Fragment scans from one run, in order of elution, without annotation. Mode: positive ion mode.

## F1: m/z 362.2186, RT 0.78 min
(157.0842 173)
(228.1212 1000)
(229.1259 128)

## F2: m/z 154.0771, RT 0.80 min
(96.0339 64)
(97.0037 14)
(105.0386 121)
(106.9923 15)
(113.0362 18)
(114.0458 109)
(115.0078 31)
(125.0561 50)
(127.9818 11)
(131.0034 15)
(133.0222 51)
(134.0623 19)
(144.0287 22)
(145.0687 18)
(151.0267 29)
(152.0341 10)
(154.0760 1000)

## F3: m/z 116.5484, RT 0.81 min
(105.0400 256)
(113.9992 106)
(114.0444 1000)
(115.0065 258)

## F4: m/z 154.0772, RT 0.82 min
(78.0237 9)
(87.0284 41)
(96.0336 67)
(97.0003 12)
(105.0386 124)
(105.0637 9)
(114.0467 35)
(115.0073 15)
(116.0086 9)
(116.0503 12)
(124.9956 9)
(125.0527 13)
(133.0164 42)
(134.0631 39)
(134.9445 9)
(137.0123 9)
(151.0290 42)
(154.0757 1000)

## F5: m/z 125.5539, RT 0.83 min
(79.0027 490)
(81.0677 657)
(88.9540 1000)
(99.0033 686)
(114.0445 602)
(115.0058 888)
(118.0028 755)
(120.9822 776)

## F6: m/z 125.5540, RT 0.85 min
(84.9606 451)
(87.0307 407)
(89.9634 269)
(95.0273 341)
(99.0032 363)
(105.0375 1000)
(107.9480 271)
(108.9910 296)
(113.9617 241)
(114.0431 357)
(115.0110 186)
(117.0156 144)

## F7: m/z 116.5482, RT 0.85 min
(105.0387 1000)
(105.5416 97)
(114.0454 748)
(115.0070 201)
(116.5468 526)

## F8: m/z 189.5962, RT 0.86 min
(76.0767 1000)
(87.0457 430)
(95.0499 430)
(125.9861 739)
(132.0683 574)
(132.1011 648)
(133.0199 459)
(147.0671 657)
(150.1018 417)
(151.0290 917)
(170.1176 657)
(170.9613 789)
(171.0365 405)
(171.1114 364)
(171.9648 690)
(175.0270 388)
(176.0236 504)
(178.9181 405)

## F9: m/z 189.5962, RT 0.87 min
(86.0969 180)
(103.0500 207)
(105.0381 201)
(115.0114 364)
(123.0575 224)
(131.0000 257)
(132.0399 188)
(132.1104 190)
(133.0171 321)
(133.9220 228)
(143.1175 259)
(147.0688 1000)
(151.0225 219)
(152.0619 205)
(162.0065 491)
(169.0373 406)
(170.1171 497)
(171.1098 199)

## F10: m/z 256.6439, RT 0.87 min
(138.0607 116)
(147.0703 316)
(154.0745 124)
(173.0524 129)
(181.1000 137)
(188.1288 1000)
(190.0956 833)
(191.0596 636)
(193.0601 129)
(206.1412 350)
(209.0719 401)
(210.0741 113)
(210.1115 123)
(233.1624 130)
(236.9471 283)
(238.9749 138)
(239.1489 233)
(254.9490 147)

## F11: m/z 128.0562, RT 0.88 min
(96.0346 551)
(96.9976 79)
(99.0802 122)
(105.0402 1000)
(105.0749 99)
(106.0379 101)
(106.9042 51)
(114.0442 494)
(115.0051 134)
(115.0418 67)
(117.0481 107)
(126.0538 166)

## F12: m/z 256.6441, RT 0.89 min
(129.0232 145)
(132.0587 144)
(138.0621 666)
(147.0664 463)
(161.0708 141)
(170.1172 141)
(173.0446 354)
(188.1275 603)
(189.0798 169)
(190.0946 1000)
(190.1336 152)
(191.0577 886)
(192.0623 172)
(199.0995 212)
(206.1353 281)
(209.0695 601)
(239.1486 236)
(255.0968 139)

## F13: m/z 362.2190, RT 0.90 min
(157.0836 243)
(228.1208 1000)
(229.1232 114)

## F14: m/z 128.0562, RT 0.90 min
(92.9502 89)
(96.0329 274)
(99.0059 70)
(105.0380 386)
(108.9850 87)
(114.0430 1000)
(115.0186 75)
(123.0473 62)

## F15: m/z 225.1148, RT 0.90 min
(133.0172 122)
(139.0298 84)
(140.1112 81)
(143.1005 90)
(154.0761 100)
(157.0843 427)
(159.9701 175)
(179.0472 103)
(179.0676 217)
(184.9698 152)
(188.1304 240)
(197.0773 95)
(205.0553 112)
(207.0514 100)
(212.0102 118)
(214.0744 97)
(216.1057 126)
(225.1126 1000)

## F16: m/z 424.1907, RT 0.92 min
(160.0300 57)
(214.0774 97)
(232.0864 119)
(237.0677 152)
(244.0865 252)
(262.0970 422)
(273.1028 54)
(280.1058 166)
(290.0916 869)
(291.1019 83)
(303.1141 218)
(308.1012 493)
(309.1067 75)
(321.1227 237)
(378.1786 1000)
(379.1849 175)
(380.1786 51)
(424.1852 128)

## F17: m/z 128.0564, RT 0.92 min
(96.0337 115)
(105.0382 828)
(114.0112 50)
(114.0446 1000)
(115.0090 144)
(117.0518 78)

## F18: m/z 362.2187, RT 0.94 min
(157.0836 246)
(228.1210 1000)
(229.1267 105)

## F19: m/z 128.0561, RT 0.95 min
(82.0659 51)
(87.0308 73)
(92.9535 63)
(96.0361 71)
(105.0193 61)
(105.0397 802)
(113.9965 69)
(114.0439 1000)
(115.0082 155)
(117.0848 87)
(123.0497 127)
(126.0537 202)

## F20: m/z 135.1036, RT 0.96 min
(99.0811 90)
(106.9642 148)
(117.0914 1000)
(122.9921 54)
(124.8319 153)
(135.1021 323)

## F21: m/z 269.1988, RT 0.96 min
(77.0596 72)
(117.0926 640)
(135.1024 1000)
(135.1377 59)
(135.1724 45)
(146.0644 68)
(157.0839 47)
(226.2608 49)
(227.0348 47)
(232.1626 82)
(233.9955 62)
(234.9540 370)
(248.1051 57)
(251.1654 57)
(252.9624 287)
(264.0746 53)

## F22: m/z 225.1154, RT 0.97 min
(125.0021 161)
(156.0705 335)
(157.0822 370)
(160.0344 233)
(167.0898 188)
(167.9601 268)
(168.0521 206)
(178.0374 322)
(179.0692 268)
(181.0682 177)
(186.0614 236)
(192.1009 260)
(196.1211 174)
(197.0763 214)
(206.1324 156)
(209.0636 193)
(223.0732 265)
(225.1152 1000)

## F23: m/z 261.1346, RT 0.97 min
(124.0412 33)
(151.0269 50)
(165.0620 43)
(183.0984 30)
(191.0589 60)
(200.9955 27)
(203.9179 35)
(209.0699 80)
(210.0664 25)
(213.0532 27)
(214.0948 34)
(219.0515 169)
(221.0502 28)
(225.1188 31)
(229.0437 34)
(237.0651 273)
(238.0750 47)
(261.1316 1000)

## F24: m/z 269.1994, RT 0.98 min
(117.0909 357)
(135.1031 1000)
(136.1057 76)
(157.0950 56)
(169.1140 50)
(174.0737 52)
(212.9140 53)
(216.9498 56)
(227.1256 47)
(230.0435 44)
(233.9717 41)
(234.9551 121)
(252.9595 78)

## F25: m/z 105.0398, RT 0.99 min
(86.9914 382)
(88.0402 386)
(88.9577 408)
(105.0391 1000)

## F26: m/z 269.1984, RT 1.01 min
(86.0910 79)
(101.0611 52)
(102.0602 42)
(109.0320 47)
(117.0904 296)
(117.1274 49)
(118.1004 53)
(135.1016 1000)
(176.8938 46)
(216.9401 142)
(217.9129 64)
(232.0175 46)
(233.9747 42)
(234.9572 249)
(235.0280 41)
(251.9667 59)
(252.9639 147)

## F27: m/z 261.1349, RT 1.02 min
(133.0181 29)
(144.9958 19)
(174.0494 22)
(179.9302 19)
(183.0729 31)
(191.0585 58)
(207.0576 25)
(209.0720 120)
(211.0714 19)
(216.9643 27)
(219.0520 96)
(223.0588 41)
(232.9242 22)
(237.0647 327)
(238.0672 59)
(239.0672 28)
(240.9095 23)
(261.1311 1000)

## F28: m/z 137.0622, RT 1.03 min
(84.9568 278)
(87.0286 318)
(102.9702 891)
(105.0389 848)
(114.0489 881)
(115.0125 318)
(117.0509 722)
(120.9802 1000)
(126.0572 503)
(126.9542 126)
(131.9805 142)
(133.0165 222)

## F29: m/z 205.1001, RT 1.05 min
(132.0815 43)
(146.0628 142)
(159.0903 110)
(170.0624 42)
(173.9735 47)
(188.0710 1000)
(189.0733 115)
(205.0989 229)

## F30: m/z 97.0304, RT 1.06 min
(79.0000 1000)

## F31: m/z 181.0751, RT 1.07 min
(113.9640 96)
(136.9979 126)
(138.9917 106)
(141.9636 88)
(159.9741 277)
(161.1022 18)
(163.0736 187)
(164.0671 87)
(181.0737 1000)

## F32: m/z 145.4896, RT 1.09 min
(99.0091 304)
(127.0001 368)
(128.0222 271)
(129.0539 267)
(133.9782 1000)
(134.9750 368)
(142.9981 290)

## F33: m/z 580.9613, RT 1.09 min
(241.9385 279)
(332.8560 590)
(350.8758 293)
(368.8849 373)
(374.8183 479)
(392.8357 664)
(410.8498 504)
(428.8531 1000)
(446.8611 587)
(447.8682 254)
(461.5463 293)
(466.9557 242)
(484.9826 675)
(485.9698 268)
(531.9274 265)
(562.9450 396)
(563.9600 245)
(580.9666 852)

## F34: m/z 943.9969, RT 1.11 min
(147.0448 23)
(205.0971 103)
(530.7167 29)
(534.2369 17)
(627.7420 36)
(667.7100 75)
(722.7921 76)
(733.6775 117)
(737.4098 94)
(865.7577 64)
(941.9827 86)
(943.9958 1000)

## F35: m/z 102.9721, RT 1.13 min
(84.9601 1000)
(88.0233 177)
(88.1218 43)
(102.9702 301)

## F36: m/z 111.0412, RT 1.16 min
(79.0538 279)
(88.0241 1000)
(97.0319 794)
(109.1258 81)

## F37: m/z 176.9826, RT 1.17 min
(106.9912 375)
(133.9793 225)
(142.9877 245)
(153.0282 192)
(154.9973 209)
(157.9850 271)
(158.0093 318)
(158.9702 196)
(161.1645 89)
(169.0377 136)
(175.1211 126)
(176.9804 1000)

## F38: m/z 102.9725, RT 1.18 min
(84.9609 787)
(90.5293 578)
(97.0305 133)
(97.1629 225)
(99.5287 695)
(102.9701 1000)

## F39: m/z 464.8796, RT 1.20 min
(331.9043 271)
(349.8411 229)
(350.8793 497)
(356.8181 295)
(368.8873 745)
(369.8881 307)
(371.0101 202)
(374.8129 302)
(392.8324 234)
(402.8297 226)
(426.1702 265)
(428.8462 419)
(429.8614 345)
(430.8401 212)
(446.8600 1000)
(448.8455 275)
(448.9135 216)
(464.8770 302)

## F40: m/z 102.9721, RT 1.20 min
(79.0183 63)
(84.9611 1000)
(85.1042 161)
(88.0227 237)
(102.9714 159)

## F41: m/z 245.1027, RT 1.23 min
(185.9217 139)
(193.1226 69)
(194.9049 44)
(200.9460 158)
(204.1387 88)
(217.9766 58)
(220.0030 159)
(226.0014 57)
(229.0285 54)
(230.9301 97)
(234.9244 108)
(239.9406 109)
(245.0990 1000)

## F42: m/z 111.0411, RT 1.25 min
(87.0032 267)
(88.0245 1000)
(89.9392 146)
(96.0095 54)
(97.0175 183)

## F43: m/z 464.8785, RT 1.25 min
(101.0629 328)
(246.8909 301)
(264.8809 298)
(322.3529 374)
(332.1572 310)
(332.8667 474)
(348.4199 362)
(359.8627 435)
(368.8895 489)
(376.8499 362)
(384.2034 301)
(392.8347 438)
(393.8440 319)
(410.8434 417)
(428.8531 1000)
(429.1757 401)
(430.8547 374)
(446.8637 401)

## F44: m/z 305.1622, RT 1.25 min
(129.0505 445)
(137.0794 634)
(158.0128 329)
(187.1060 317)
(192.1218 396)
(206.9206 335)
(219.0566 628)
(221.0412 427)
(222.8789 518)
(234.8647 598)
(240.9278 494)
(256.0380 268)
(260.9284 518)
(261.0614 494)
(271.9046 1000)
(279.0617 640)
(286.9176 573)
(303.0882 415)

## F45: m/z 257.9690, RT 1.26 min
(127.0728 289)
(152.1343 268)
(157.0848 430)
(194.9182 804)
(201.9897 306)
(212.9335 494)
(219.0584 362)
(222.1389 238)
(223.1535 311)
(234.9544 357)
(237.0643 281)
(238.9523 340)
(239.1492 1000)
(240.1418 353)
(240.9152 234)
(242.1030 272)
(252.9512 375)
(254.9633 251)

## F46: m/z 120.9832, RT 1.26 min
(84.9602 1000)
(85.9649 43)
(88.0226 77)
(97.0275 53)
(102.9716 246)
(120.9809 343)

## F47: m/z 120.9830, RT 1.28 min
(84.9598 1000)
(85.0013 57)
(102.0202 44)
(102.9708 731)
(120.9795 278)

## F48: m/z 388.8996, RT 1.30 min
(212.9969 280)
(260.9272 305)
(266.8532 272)
(290.9002 297)
(292.8984 373)
(316.8489 241)
(318.8640 423)
(318.8951 235)
(336.8822 280)
(344.8262 378)
(349.3593 238)
(354.8825 1000)
(364.9035 344)
(370.8879 507)
(372.8762 591)
(372.9448 244)
(384.9783 246)
(387.2418 392)

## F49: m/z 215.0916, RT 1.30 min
(152.9524 289)
(157.0873 733)
(173.9317 392)
(175.0918 238)
(177.9831 280)
(181.0322 305)
(181.1223 251)
(191.1546 35)
(198.9564 556)
(201.9237 219)
(202.9404 241)
(215.0877 1000)

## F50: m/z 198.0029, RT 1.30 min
(138.9640 465)
(156.9652 219)
(158.0018 574)
(160.0716 50)
(174.9835 639)
(178.9956 234)
(190.9474 192)
(192.9767 222)
(198.0030 1000)

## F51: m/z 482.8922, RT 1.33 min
(232.9385 311)
(283.8957 384)
(296.8435 397)
(315.3411 311)
(332.8596 314)
(350.8780 863)
(352.3557 368)
(366.8738 438)
(368.8903 365)
(373.7880 327)
(392.8412 308)
(406.8291 324)
(410.8519 473)
(428.8491 851)
(446.8643 508)
(464.8752 1000)
(465.8735 419)
(482.8889 603)

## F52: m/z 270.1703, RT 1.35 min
(133.0949 46)
(157.0842 1000)
(216.9406 54)
(234.9537 192)
(235.9496 56)
(252.9645 361)

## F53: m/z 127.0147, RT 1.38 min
(86.9548 242)
(89.9590 216)
(98.9997 316)
(105.0367 398)
(107.9719 394)
(114.0460 799)
(115.0082 290)
(117.0128 320)
(117.0505 361)
(118.0079 1000)

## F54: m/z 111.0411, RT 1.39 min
(79.0152 203)
(89.0187 220)
(90.5261 1000)
(90.6637 85)
(92.2092 76)
(92.4518 131)
(99.5328 521)
(100.0798 252)
(101.8198 71)
(102.2205 45)
(108.5370 443)

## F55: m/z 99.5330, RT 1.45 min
(80.9950 255)
(88.0252 576)
(95.9628 132)
(97.0095 396)
(97.0307 1000)

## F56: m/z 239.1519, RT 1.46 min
(89.0593 406)
(133.0859 982)
(133.1393 114)
(134.0879 144)
(151.1022 345)
(157.0889 143)
(172.0422 103)
(177.0607 142)
(183.0728 133)
(192.0540 132)
(195.1234 133)
(210.0739 95)
(213.0641 105)
(214.9300 254)
(221.9297 194)
(230.9331 122)
(235.9564 104)
(239.1529 1000)

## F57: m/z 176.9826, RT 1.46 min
(106.9915 183)
(123.9492 199)
(125.0000 301)
(133.9800 74)
(136.0747 309)
(158.0006 219)
(159.9595 361)
(176.9799 1000)

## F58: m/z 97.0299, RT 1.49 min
(78.9992 1000)

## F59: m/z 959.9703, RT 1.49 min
(558.2734 56)
(644.7609 166)
(665.1722 182)
(770.7699 254)
(774.7273 56)
(779.7261 207)
(831.8908 63)
(884.1558 273)
(919.5850 310)
(944.0129 125)
(950.6461 241)
(957.9816 147)
(959.9716 1000)

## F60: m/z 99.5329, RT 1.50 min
(79.0157 327)
(81.0019 321)
(88.0221 1000)
(97.0305 839)

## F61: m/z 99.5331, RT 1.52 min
(88.0235 392)
(90.5256 515)
(97.0285 172)
(99.5331 1000)

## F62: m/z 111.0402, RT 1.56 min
(74.9759 322)
(79.0183 356)
(88.0229 1000)
(90.9155 97)
(95.0388 146)
(97.0303 812)
(100.0125 86)
(100.0326 161)
(100.9575 206)

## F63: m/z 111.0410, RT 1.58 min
(88.0234 210)
(88.5259 302)
(91.0279 179)
(98.5115 301)
(99.5301 1000)
(108.5371 145)

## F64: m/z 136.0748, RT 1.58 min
(96.0420 229)
(113.0367 253)
(115.0083 134)
(126.0453 262)
(136.0731 1000)

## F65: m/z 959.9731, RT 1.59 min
(467.9259 172)
(636.2361 235)
(677.9876 154)
(695.6372 198)
(713.9792 172)
(746.9982 208)
(811.8443 86)
(825.9683 213)
(836.6082 127)
(841.6812 206)
(944.9913 203)
(959.9631 1000)

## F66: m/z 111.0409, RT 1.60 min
(74.9736 641)
(79.0201 1000)
(88.0234 664)
(91.0261 648)
(111.0430 812)

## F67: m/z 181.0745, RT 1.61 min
(97.9692 54)
(124.0519 112)
(145.0071 61)
(157.9795 92)
(159.9620 49)
(162.0117 55)
(177.9744 39)
(181.0728 1000)

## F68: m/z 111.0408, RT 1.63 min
(74.9765 329)
(79.0188 329)
(87.0041 435)
(88.0260 1000)
(91.0231 399)
(97.0310 691)
(103.0778 123)

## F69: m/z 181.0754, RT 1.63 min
(96.0550 39)
(107.9701 37)
(131.0090 12)
(131.9740 40)
(141.9089 27)
(142.1001 26)
(144.0050 15)
(144.1448 29)
(144.9876 82)
(157.9769 52)
(159.9679 149)
(162.9991 42)
(177.9805 90)
(181.0721 1000)

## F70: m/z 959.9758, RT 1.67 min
(340.9274 356)
(635.7242 394)
(652.7014 220)
(691.9289 136)
(733.7104 398)
(746.1895 85)
(768.1258 275)
(811.6155 148)
(878.9316 352)
(896.6334 275)
(922.0183 153)
(932.6235 284)
(947.7307 119)
(957.9914 148)
(959.9705 1000)

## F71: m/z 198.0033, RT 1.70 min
(138.9604 775)
(174.9876 1000)
(176.0519 136)
(176.1027 292)
(176.8234 190)
(178.9749 510)
(180.0312 476)
(180.9460 524)
(189.9734 326)

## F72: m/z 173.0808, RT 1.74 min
(114.0889 270)
(115.9709 242)
(124.9764 272)
(133.9790 775)
(142.9828 287)
(156.9656 242)
(173.0798 1000)

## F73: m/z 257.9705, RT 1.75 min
(89.0601 70)
(118.0467 54)
(133.0858 128)
(151.0976 93)
(195.1198 64)
(239.1507 1000)
(240.1522 350)
(240.9321 54)
(241.1553 121)
(252.9637 46)
(257.9677 46)

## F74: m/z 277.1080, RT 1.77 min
(158.0840 87)
(198.9281 141)
(214.9152 130)
(216.9389 135)
(219.0563 108)
(231.8897 100)
(232.9577 79)
(234.9554 108)
(237.0824 84)
(242.9346 90)
(244.9970 86)
(248.9404 78)
(249.9392 78)
(252.9578 242)
(257.9706 146)
(266.9529 280)
(269.9272 110)
(277.1077 1000)

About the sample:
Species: Homo sapiens
Acquired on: maXis
Clinical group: healthy
Material: facial skin swab
Method: C18 reverse phase, ESI positive, maXis
Extract: ethanol-water 1:1
Study: Shiseido skin samples
